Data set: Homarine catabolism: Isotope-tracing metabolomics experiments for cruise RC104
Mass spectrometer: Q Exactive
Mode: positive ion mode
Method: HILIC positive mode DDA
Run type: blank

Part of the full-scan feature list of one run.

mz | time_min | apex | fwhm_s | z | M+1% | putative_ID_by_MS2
116.0708 | 9.57 | 1.7e6 | 18 | 1 | 5 |
70.0658 | 9.57 | 1.6e5 | 24 | 1 | 4 |
88.0762 | 9.62 | 1.9e5 | 42 | 1 | 5 |
106.0865 | 9.64 | 1.2e6 | 20 | 1 | 4 |
139.0178 | 9.64 | 3.7e5 | 32 | - | - |
149.9712 | 9.67 | 5.2e4 | 59 | - | - |
257.1527 | 9.76 | 5.4e4 | 36 | - | - |
143.0814 | 9.93 | 9.9e4 | 16 | 1 | 6 |
132.1019 | 9.96 | 2.2e5 | 16 | 1 | 5 |
757.0163 | 9.98 | 4.8e4 | 37 | 1 | 17 |
182.0811 | 10.05 | 7.6e4 | 23 | 1 | 10 |
759.0134 | 10.15 | 4.3e4 | 35 | - | - |
162.1124 | 10.20 | 8.7e4 | 17 | 1 | 7 |
135.0474 | 10.24 | 3.6e6 | 17 | 1 | 6 |
146.1175 | 10.29 | 4.3e4 | 13 | - | - |
143.1542 | 10.29 | 3.9e4 | 192 | - | - |
94.0455 | 10.33 | 7.1e4 | 59 | - | - |
129.0659 | 10.41 | 9.2e4 | 15 | - | - | C5H9N2O2+
339.0483 | 10.54 | 9.4e4 | 40 | - | - |
139.1229 | 10.54 | 5.4e4 | 436 | - | - |
609.0570 | 10.54 | 4.7e4 | 24 | - | - |
713.0663 | 10.56 | 3.3e6 | 48 | 1 | 10 |
711.0693 | 10.56 | 2.7e6 | 47 | 1 | 11 |
717.0602 | 10.56 | 1.5e6 | 46 | 1 | 6 |
179.0405 | 10.56 | 3.9e5 | 47 | - | - |
707.0754 | 10.56 | 3.2e5 | 46 | 1 | 9 |
553.0584 | 10.56 | 3.2e5 | 33 | - | - |
336.0528 | 10.56 | 2.7e5 | 47 | - | - |
446.0534 | 10.56 | 2.2e5 | 36 | - | - |
342.0440 | 10.56 | 1.8e5 | 46 | - | - |
448.0504 | 10.56 | 1.4e5 | 31 | - | - |
163.1328 | 10.56 | 1.4e5 | 46 | - | - |
181.0375 | 10.56 | 1.3e5 | 43 | - | - |
710.0696 | 10.56 | 1.3e5 | 41 | - | - |
550.0628 | 10.56 | 1.2e5 | 36 | - | - |
391.0530 | 10.56 | 9.7e4 | 37 | - | - |
556.0539 | 10.56 | 8.9e4 | 31 | - | - |
605.0627 | 10.56 | 8.3e4 | 34 | - | - |
607.0599 | 10.56 | 7.6e4 | 33 | - | - |
418.5530 | 10.56 | 6.8e4 | 33 | - | - |
497.0595 | 10.56 | 6.3e4 | 30 | - | - |
608.0586 | 10.56 | 6.1e4 | 31 | - | - |
442.0593 | 10.56 | 5.9e4 | 39 | - | - |
417.5547 | 10.56 | 5.2e4 | 26 | - | - |
723.0516 | 10.56 | 5.0e4 | 40 | - | - |
604.0644 | 10.56 | 4.9e4 | 29 | - | - |
389.0560 | 10.56 | 3.9e4 | 34 | - | - |
551.0614 | 10.59 | 2.2e5 | 34 | - | - |
716.0604 | 10.59 | 2.0e5 | 41 | - | - |
285.0467 | 10.59 | 1.3e5 | 44 | - | - |
499.0564 | 10.59 | 9.6e4 | 31 | - | - |
872.0761 | 10.59 | 8.3e4 | 34 | - | - |
606.0614 | 10.59 | 7.9e4 | 29 | - | - |
283.0497 | 10.59 | 7.6e4 | 43 | - | - |
501.0535 | 10.59 | 7.5e4 | 29 | - | - |
871.0774 | 10.59 | 6.1e4 | 31 | - | - |
344.0411 | 10.59 | 5.2e4 | 39 | - | - |
60.0581 | 10.59 | 3.9e4 | 62 | - | - |
365.5501 | 10.59 | 3.8e4 | 23 | - | - |
444.0563 | 10.61 | 1.9e5 | 33 | 1 | 39 |
874.0731 | 10.61 | 1.2e5 | 34 | 1 | 72 |
419.5517 | 10.61 | 7.5e4 | 26 | - | - |
420.5501 | 10.61 | 5.9e4 | 24 | - | - |
450.0475 | 10.61 | 5.0e4 | 36 | - | - |
709.0723 | 10.63 | 1.4e6 | 48 | - | - |
338.0499 | 10.63 | 5.5e5 | 46 | - | - |
340.0470 | 10.63 | 4.5e5 | 46 | - | - |
177.0434 | 10.63 | 4.0e5 | 47 | - | - |
552.0599 | 10.63 | 2.9e5 | 39 | - | - |
554.0569 | 10.63 | 2.6e5 | 34 | 1 | 58 |
393.0500 | 10.63 | 9.5e4 | 41 | - | - |
287.0438 | 10.63 | 8.7e4 | 40 | - | - |
395.0472 | 10.63 | 4.9e4 | 37 | - | - |
312.5468 | 10.63 | 4.9e4 | 36 | - | - |
337.0512 | 10.63 | 4.8e4 | 33 | - | - |
341.0453 | 10.63 | 4.1e4 | 34 | - | - |
718.0216 | 10.63 | 4.1e4 | 74 | - | - |
557.0526 | 10.63 | 4.0e4 | 30 | - | - |
721.0545 | 10.66 | 1.9e5 | 48 | - | - |
549.0643 | 10.66 | 4.0e4 | 30 | - | - |
60.0645 | 10.68 | 1.4e5 | 68 | - | - |
447.0517 | 10.68 | 5.8e4 | 30 | - | - |
60.0451 | 10.68 | 5.8e4 | 71 | - | - |
311.5482 | 10.73 | 5.0e4 | 37 | - | - |
158.9810 | 10.73 | 4.8e4 | 42 | - | - |
873.0745 | 10.75 | 9.8e4 | 43 | - | - |
101.1077 | 10.81 | 5.9e4 | 40 | - | - | C5H13N2+
111.0919 | 10.91 | 5.1e5 | 60 | - | - | C6H11N2+
159.0764 | 10.96 | 4.5e4 | 15 | - | - |
252.1439 | 11.07 | 6.4e4 | 18 | - | - | C10H22NO6+
198.0105 | 11.09 | 3.4e5 | 58 | - | - |
156.9840 | 11.09 | 2.1e5 | 57 | - | - |
194.0096 | 11.09 | 7.2e4 | 67 | - | - |
86.0844 | 11.09 | 4.3e4 | 58 | - | - |
209.9871 | 11.12 | 8.6e4 | 66 | 1 | 7 |
200.0075 | 11.14 | 1.1e5 | 61 | 1 | 8 |
174.9945 | 11.19 | 5.3e4 | 43 | - | - |
161.0920 | 11.21 | 1.6e5 | 19 | 1 | 9 | C6H13N2O3+
115.9576 | 11.24 | 4.1e4 | 45 | - | - |
145.1335 | 11.26 | 1.1e5 | 23 | 1 | 8 |
158.9810 | 11.26 | 6.6e4 | 37 | - | - |
196.0067 | 11.26 | 5.8e4 | 66 | - | - |
179.0736 | 11.26 | 4.9e4 | 20 | - | - |
168.9606 | 11.26 | 4.3e4 | 48 | - | - |
182.0329 | 11.28 | 1.2e5 | 52 | 1 | 6 |
120.0657 | 11.31 | 1.4e5 | 22 | 1 | 5 |
245.1131 | 11.31 | 1.0e5 | 17 | 1 | 13 |
214.9425 | 11.33 | 3.9e4 | 7 | - | - |
80.9484 | 11.36 | 1.0e5 | 7 | - | - |
90.0918 | 11.38 | 1.7e6 | 28 | 1 | 4 |
104.1073 | 11.38 | 1.3e5 | 28 | - | - |
153.0901 | 11.38 | 6.4e4 | 42 | - | - |
117.1137 | 11.38 | 4.2e4 | 89 | - | - |
132.0768 | 11.43 | 5.0e5 | 15 | 1 | 5 |
181.0307 | 11.43 | 3.9e4 | 7 | - | - |
90.0555 | 11.48 | 3.2e5 | 16 | 1 | 3 |
89.1078 | 11.50 | 6.5e4 | 187 | - | - |
165.0677 | 11.52 | 1.0e5 | 191 | - | - |
123.0404 | 11.58 | 1.1e6 | 194 | 1 | 13 |
130.0471 | 11.60 | 1.5e5 | 20 | - | - |
164.0668 | 11.67 | 8.1e5 | 194 | - | - |
166.0644 | 11.67 | 1.2e5 | 194 | - | - |
156.9906 | 11.72 | 4.9e4 | 188 | - | - |
147.0764 | 11.81 | 9.4e4 | 19 | 1 | 7 |
130.0499 | 11.84 | 6.1e4 | 19 | - | - |
146.0923 | 11.84 | 5.0e4 | 17 | - | - |
181.0308 | 11.86 | 5.3e4 | 54 | - | - |
365.1052 | 11.99 | 6.0e4 | 18 | 1 | 17 |
360.1497 | 12.01 | 7.7e4 | 19 | 1 | 13 |
86.0970 | 12.03 | 6.2e4 | 106 | - | - |
90.0555 | 12.06 | 4.7e4 | 18 | - | - |
143.0484 | 12.16 | 5.5e4 | 196 | - | - |
125.0380 | 12.21 | 1.6e5 | 191 | - | - |
106.0502 | 12.33 | 4.2e5 | 19 | 1 | 3 |
76.0399 | 12.33 | 1.0e5 | 19 | - | - |
150.0137 | 12.35 | 6.4e4 | 20 | - | - |
225.0158 | 12.35 | 5.1e4 | 19 | - | - |
148.0604 | 12.38 | 1.1e5 | 19 | 1 | 5 | C5H9NO4 [M+H]+
159.0764 | 12.55 | 1.2e5 | 17 | 1 | 8 |
176.1029 | 12.59 | 2.3e5 | 16 | 1 | 7 | Citrulline, C6H13N3O3 [M+H]+
134.0448 | 12.77 | 5.9e4 | 22 | - | - |
140.0212 | 12.96 | 8.3e4 | 193 | - | - |
197.0084 | 13.01 | 1.6e5 | 184 | - | - |
120.9724 | 13.10 | 1.0e5 | 181 | - | - |
155.9818 | 13.10 | 6.2e4 | 184 | - | - |
141.0508 | 13.13 | 3.5e5 | 194 | - | - |
122.0064 | 13.17 | 1.4e5 | 184 | - | - |
181.0308 | 13.20 | 4.7e4 | 121 | - | - |
186.9440 | 13.25 | 9.0e4 | 124 | - | - |
142.0517 | 13.27 | 4.8e4 | 171 | - | - |
236.8970 | 13.66 | 4.1e4 | 120 | - | - |
137.9838 | 13.78 | 2.1e5 | 184 | - | - |
212.9859 | 13.90 | 6.9e4 | 184 | - | - |
203.9556 | 13.99 | 9.9e4 | 130 | - | - |
260.9119 | 13.99 | 4.0e4 | 115 | - | - |
139.0178 | 14.02 | 2.0e6 | 193 | - | - |
304.9367 | 14.02 | 9.7e4 | 126 | - | - |
165.0702 | 14.04 | 5.1e4 | 193 | - | - |
143.0107 | 14.04 | 4.6e4 | 191 | - | - |
268.8931 | 14.04 | 3.9e4 | 117 | - | - |
202.9215 | 14.07 | 1.3e5 | 120 | - | - |
171.9593 | 14.07 | 8.6e4 | 181 | - | - |
128.9536 | 14.09 | 2.9e5 | 181 | - | - |
259.1473 | 14.09 | 1.8e5 | 194 | - | - |
195.9743 | 14.09 | 9.2e4 | 181 | - | - |
144.9274 | 14.09 | 5.8e4 | 178 | - | - |
220.9194 | 14.11 | 5.0e4 | 124 | - | - |
96.9577 | 14.18 | 8.7e4 | 181 | - | - |
62.9825 | 14.18 | 5.8e4 | 182 | - | - |
162.9290 | 14.21 | 1.4e5 | 172 | - | - |
116.0021 | 14.21 | 9.0e4 | 191 | - | - |
136.9498 | 14.21 | 5.7e4 | 124 | - | - |
261.9459 | 14.21 | 4.7e4 | 121 | 1 | 13 |
97.9917 | 14.35 | 8.6e5 | 194 | - | - |
339.2640 | 14.35 | 8.0e4 | 194 | - | - |
239.9224 | 14.42 | 5.7e4 | 6 | - | - |
223.9449 | 14.42 | 4.0e4 | 6 | - | - |
142.9385 | 14.45 | 1.2e5 | 7 | - | - |
240.9564 | 14.45 | 9.6e4 | 6 | - | - |
224.9789 | 14.45 | 7.6e4 | 6 | - | - |
164.9204 | 14.45 | 6.5e4 | 7 | - | - |
124.0415 | 14.47 | 8.5e4 | 14 | - | - |
338.9237 | 14.47 | 4.4e4 | 6 | - | - |
166.0144 | 14.47 | 4.2e4 | 7 | - | - |
262.8876 | 14.47 | 4.1e4 | 6 | - | - |
257.1526 | 14.47 | 3.9e4 | 6 | - | - |
297.8972 | 14.47 | 3.8e4 | 6 | - | - |
215.0807 | 14.50 | 7.2e4 | 4 | - | - |
146.9803 | 14.54 | 6.9e4 | 265 | - | - |
122.0965 | 14.62 | 4.2e5 | 354 | - | - |
202.9970 | 14.62 | 1.4e5 | 35 | 1 | 14 |
292.9416 | 14.64 | 2.5e5 | 26 | - | - |
163.1328 | 14.64 | 1.3e5 | 214 | - | - |
144.9821 | 14.66 | 1.6e5 | 228 | - | - |
60.0644 | 14.66 | 1.3e5 | 32 | - | - |
249.0211 | 14.66 | 7.7e4 | 16 | - | - |
116.0014 | 14.66 | 4.2e4 | 12 | - | - |
482.9645 | 14.66 | 4.1e4 | 25 | - | - |
133.0277 | 14.68 | 9.7e6 | 16 | 1 | 0 |
248.0214 | 14.68 | 6.1e6 | 15 | - | - |
363.0151 | 14.68 | 1.7e6 | 14 | 1 | 0 |
593.0028 | 14.68 | 1.3e6 | 14 | 1 | 7 |
230.9949 | 14.68 | 1.2e6 | 14 | - | - |
478.0091 | 14.68 | 1.2e6 | 14 | 1 | 5 |
707.9967 | 14.68 | 7.9e5 | 12 | 1 | 11 |
250.0172 | 14.68 | 5.6e5 | 15 | - | - |
260.0010 | 14.68 | 4.5e5 | 34 | - | - |
822.9905 | 14.68 | 3.2e5 | 12 | 1 | 23 |
252.9768 | 14.68 | 1.5e5 | 26 | - | - |
465.9254 | 14.68 | 1.4e5 | 21 | - | - |
232.9907 | 14.68 | 1.2e5 | 14 | - | - |
575.9764 | 14.68 | 1.1e5 | 11 | - | - |
276.9642 | 14.68 | 1.0e5 | 28 | - | - |
250.0254 | 14.68 | 9.8e4 | 15 | - | - |
134.0270 | 14.68 | 8.0e4 | 14 | - | - |
765.4938 | 14.68 | 7.6e4 | 17 | 1 | 78 |
580.9194 | 14.68 | 7.2e4 | 17 | 1 | 16 |
460.9822 | 14.68 | 7.2e4 | 14 | - | - |
711.8905 | 14.68 | 6.4e4 | 18 | 1 | 11 |
880.4876 | 14.68 | 5.8e4 | 15 | 1 | 65 |
695.9130 | 14.68 | 5.0e4 | 18 | 1 | 23 |
249.0181 | 14.68 | 4.6e4 | 14 | - | - |
597.9583 | 14.68 | 4.3e4 | 22 | - | - |
60.0581 | 14.68 | 4.1e4 | 22 | - | - |
218.9745 | 14.71 | 2.3e5 | 38 | - | - |
366.9090 | 14.71 | 1.9e5 | 22 | - | - |
481.9029 | 14.71 | 1.6e5 | 19 | - | - |
333.9681 | 14.71 | 1.5e5 | 26 | 1 | 5 |
94.0455 | 14.71 | 1.4e5 | 291 | - | - |
391.9579 | 14.71 | 1.2e5 | 21 | 1 | 15 |
596.8967 | 14.71 | 1.0e5 | 16 | - | - |
407.9355 | 14.71 | 8.7e4 | 18 | - | - |
134.0247 | 14.71 | 6.2e4 | 18 | - | - |
161.0589 | 14.71 | 6.0e4 | 17 | - | - |
364.0138 | 14.71 | 4.7e4 | 11 | - | - |
467.9219 | 14.71 | 4.4e4 | 18 | 1 | 13 |
345.9883 | 14.71 | 4.0e4 | 12 | - | - |
122.5472 | 14.73 | 7.1e4 | 203 | - | - |
317.9907 | 14.73 | 7.0e4 | 25 | 1 | 12 |
350.9314 | 14.73 | 4.1e4 | 21 | 1 | 17 |
244.0235 | 14.75 | 2.6e5 | 35 | 1 | 10 |
236.9850 | 14.77 | 7.6e4 | 38 | - | - |
111.0394 | 14.77 | 7.5e4 | 41 | - | - |
367.9706 | 14.77 | 5.3e4 | 22 | - | - |
391.2838 | 14.77 | 4.6e4 | 57 | - | - |
221.0075 | 14.79 | 6.9e4 | 35 | - | - |
124.0412 | 14.98 | 7.1e4 | 11 | - | - |
215.0808 | 15.06 | 7.3e4 | 16 | - | - |
189.0903 | 15.13 | 4.2e4 | 13 | - | - |
194.0845 | 15.17 | 6.9e4 | 515 | - | - |
338.9238 | 15.17 | 4.6e4 | 26 | - | - |
297.8973 | 15.25 | 4.1e4 | 36 | - | - |
142.9385 | 15.30 | 1.2e5 | 65 | - | - |
166.0144 | 15.30 | 4.8e4 | 53 | - | - |
262.8877 | 15.30 | 4.7e4 | 36 | - | - |
163.1328 | 15.44 | 1.6e5 | 290 | - | - |
224.9789 | 15.44 | 8.8e4 | 70 | - | - |
95.0496 | 15.44 | 7.5e4 | 117 | - | - |
240.9564 | 15.68 | 1.0e5 | 73 | - | - |
164.9205 | 15.68 | 9.9e4 | 83 | - | - |
239.9224 | 15.71 | 7.1e4 | 81 | - | - |
223.9449 | 15.73 | 4.6e4 | 80 | - | - |
124.0412 | 16.17 | 1.1e5 | 33 | - | - |
133.0972 | 16.72 | 1.6e5 | 25 | 1 | 6 |
116.0708 | 16.72 | 1.0e5 | 27 | 1 | 7 |
62.0608 | 17.52 | 7.6e4 | 87 | - | - |
100.1124 | 18.05 | 5.8e4 | 1006 | - | - |
212.9858 | 18.14 | 5.9e4 | 380 | - | - |
87.0922 | 18.46 | 5.6e5 | 341 | - | - |
304.9367 | 18.48 | 7.9e4 | 465 | - | - |
62.0608 | 18.53 | 7.0e4 | 354 | - | - |
140.0211 | 18.57 | 8.7e4 | 530 | - | - |
75.1004 | 18.57 | 6.3e4 | 1063 | - | - |
115.1232 | 18.60 | 1.5e5 | 962 | - | - |
139.0178 | 18.74 | 1.9e6 | 534 | - | - |
72.0814 | 18.74 | 5.3e5 | 593 | - | - |
180.0443 | 18.74 | 3.0e5 | 513 | 1 | 6 |
124.0413 | 19.01 | 1.0e5 | 29 | - | - |
124.0412 | 19.20 | 1.1e5 | 14 | - | - |
120.9724 | 19.42 | 8.8e4 | 248 | - | - |
124.0412 | 19.53 | 1.2e5 | 10 | - | - |
175.1189 | 19.56 | 5.5e4 | 37 | 1 | 9 | Arginine, C6H14N4O2 [M+H]+
83.0609 | 20.18 | 1.3e6 | 189 | - | - |
124.0413 | 20.99 | 1.1e5 | 23 | - | - |
163.1328 | 21.45 | 1.4e5 | 216 | - | - |
339.2639 | 21.77 | 1.2e5 | 466 | - | - |
124.0413 | 21.77 | 1.0e5 | 23 | - | - |
124.0412 | 22.03 | 1.1e5 | 20 | - | - |
124.0412 | 22.48 | 1.0e5 | 6 | - | - |
216.0960 | 22.93 | 3.8e4 | 53 | - | - |
143.0395 | 22.95 | 3.8e5 | 286 | - | - |
143.0107 | 23.05 | 4.3e4 | 523 | - | - |
215.9734 | 23.07 | 5.6e4 | 288 | - | - |
154.9477 | 23.07 | 4.2e4 | 63 | - | - |
171.9593 | 23.10 | 9.4e4 | 474 | - | - |
195.9743 | 23.12 | 8.0e4 | 467 | - | - |
197.0083 | 23.14 | 1.2e5 | 481 | - | - |
155.9817 | 23.14 | 9.8e4 | 54 | 1 | 11 |
123.0404 | 23.17 | 1.3e6 | 526 | - | - |
142.0516 | 23.21 | 6.5e4 | 161 | - | - |
141.0508 | 23.24 | 5.3e5 | 525 | 1 | 5 |
157.0284 | 23.24 | 1.0e5 | 536 | - | - |
130.9328 | 23.26 | 7.8e4 | 60 | - | - |
97.9917 | 23.29 | 1.3e6 | 523 | - | - |
124.0412 | 23.29 | 1.7e5 | 46 | 1 | 6 |
181.0307 | 23.29 | 3.9e4 | 21 | - | - |
102.0342 | 23.31 | 7.6e4 | 730 | - | - |
166.0460 | 23.33 | 1.0e5 | 75 | - | - |
125.0380 | 23.35 | 1.9e5 | 525 | - | - |
143.0483 | 23.35 | 7.6e4 | 216 | - | - |
82.0143 | 23.37 | 6.9e4 | 68 | - | - |
170.9252 | 23.42 | 4.0e4 | 55 | - | - |
182.0236 | 23.44 | 1.2e5 | 542 | - | - |
119.0397 | 23.47 | 2.0e5 | 164 | - | - |
100.0247 | 23.47 | 1.8e5 | 62 | - | - |
120.0237 | 23.47 | 1.2e5 | 67 | - | - |
140.9971 | 23.47 | 6.7e4 | 62 | - | - |
220.9194 | 23.47 | 6.3e4 | 303 | - | - |
216.0956 | 23.47 | 4.5e4 | 31 | - | - |
116.0021 | 23.49 | 2.0e5 | 92 | - | - |
260.9118 | 23.54 | 5.6e4 | 76 | - | - |
118.0351 | 23.56 | 4.2e4 | 51 | - | - |
236.8969 | 23.58 | 5.8e4 | 317 | - | - |
302.8686 | 23.61 | 3.8e4 | 32 | - | - |
124.0413 | 23.65 | 1.1e5 | 20 | - | - |
259.1472 | 23.70 | 6.0e5 | 227 | - | - |
156.9905 | 23.81 | 1.8e5 | 4 | - | - |
164.9204 | 23.81 | 1.4e5 | 5 | - | - |
115.9643 | 23.81 | 1.2e5 | 5 | - | - |
276.1955 | 23.81 | 8.2e4 | 5 | - | - |
260.1505 | 23.81 | 8.0e4 | 187 | - | - |
167.1542 | 23.81 | 4.9e4 | 5 | - | - |
80.9484 | 23.83 | 8.7e4 | 6 | - | - |
96.9577 | 23.87 | 2.1e5 | 74 | - | - |
137.9838 | 23.90 | 2.6e5 | 496 | - | - |
122.0064 | 23.90 | 1.8e5 | 490 | - | - |
120.9723 | 23.92 | 2.0e5 | 37 | 1 | 16 |
203.9554 | 23.92 | 1.6e5 | 20 | - | - |
140.9713 | 23.92 | 1.4e5 | 30 | - | - |
96.0812 | 23.92 | 5.4e4 | 460 | - | - |
78.9562 | 23.94 | 4.0e4 | 22 | - | - |
80.9484 | 23.95 | 5.9e4 | 11 | - | - |
162.9289 | 23.97 | 4.8e5 | 32 | - | - |
180.9638 | 23.98 | 1.1e5 | 27 | - | - |
65.0197 | 23.98 | 5.9e4 | 11 | - | - |
113.0711 | 23.98 | 4.4e4 | 25 | - | - |
215.0865 | 24.00 | 4.7e4 | 43 | - | - |
91.0421 | 24.00 | 3.9e4 | 54 | - | - |
186.9439 | 24.02 | 3.5e5 | 34 | - | - |
136.9496 | 24.02 | 1.7e5 | 35 | - | - |
484.8950 | 24.02 | 8.6e4 | 30 | - | - |
226.9043 | 24.02 | 5.5e4 | 7 | - | - |
215.0890 | 24.04 | 1.1e5 | 49 | - | - |
352.8752 | 24.04 | 7.0e4 | 13 | - | - |
159.0303 | 24.04 | 6.8e4 | 25 | - | - |
102.0917 | 24.04 | 6.2e4 | 79 | - | - |
232.1193 | 24.05 | 3.2e5 | 74 | 1 | 8 |
128.5764 | 24.05 | 8.5e4 | 9 | - | - |
129.3321 | 24.05 | 7.8e4 | 11 | - | - |
188.9414 | 24.05 | 5.7e4 | 26 | - | - |
129.0899 | 24.05 | 4.4e4 | 7 | - | - |
245.0952 | 24.05 | 4.4e4 | 75 | - | - |
228.9339 | 24.08 | 4.1e4 | 17 | - | - |
94.0455 | 24.10 | 1.4e5 | 93 | - | - |
414.8497 | 24.11 | 8.5e4 | 37 | - | - |
76.0399 | 24.11 | 5.4e4 | 9 | - | - |
530.8167 | 24.11 | 5.1e4 | 11 | - | - |
418.8468 | 24.13 | 5.5e4 | 19 | - | - |
180.9395 | 24.13 | 5.3e4 | 22 | - | - |
87.0558 | 24.13 | 4.4e4 | 18 | - | - |
629.8389 | 24.13 | 3.8e4 | 11 | - | - |
128.9261 | 24.14 | 1.4e5 | 15 | - | - |
128.9719 | 24.14 | 7.4e4 | 16 | - | - |
126.0775 | 24.14 | 6.5e4 | 47 | - | - | C4H8N5+
294.9056 | 24.14 | 5.0e4 | 24 | - | - |
184.9198 | 24.14 | 4.3e4 | 13 | - | - |
65.0198 | 24.16 | 1.1e5 | 8 | - | - |
112.0620 | 24.16 | 5.1e4 | 15 | - | - |
160.0227 | 24.16 | 4.6e4 | 14 | - | - |
210.0582 | 24.16 | 4.6e4 | 17 | - | - |
728.3214 | 24.16 | 4.2e4 | 6 | - | - |
129.3330 | 24.17 | 2.2e5 | 9 | - | - |
374.8571 | 24.17 | 1.9e5 | 40 | - | - |
129.0310 | 24.17 | 7.3e4 | 8 | - | - |
99.5314 | 24.17 | 5.7e4 | 16 | - | - |
129.0570 | 24.17 | 4.7e4 | 6 | - | - |
215.0885 | 24.19 | 1.1e5 | 8 | - | - |
252.9156 | 24.19 | 6.6e4 | 41 | - | - |
128.9312 | 24.19 | 4.7e4 | 14 | - | - |
546.7935 | 24.19 | 4.6e4 | 5 | - | - |
440.8291 | 24.21 | 8.5e4 | 28 | - | - |
100.1124 | 24.21 | 6.2e4 | 18 | - | - |
614.7978 | 24.21 | 4.2e4 | 8 | - | - |
226.9363 | 24.22 | 2.3e5 | 41 | - | - |
128.5766 | 24.22 | 8.2e4 | 4 | - | - |
86.0843 | 24.22 | 6.4e4 | 16 | - | - |
129.0900 | 24.22 | 6.2e4 | 18 | - | - |
187.9447 | 24.22 | 5.4e4 | 26 | - | - |
219.0472 | 24.22 | 4.9e4 | 28 | - | - |
874.8047 | 24.22 | 4.6e4 | 7 | - | - |
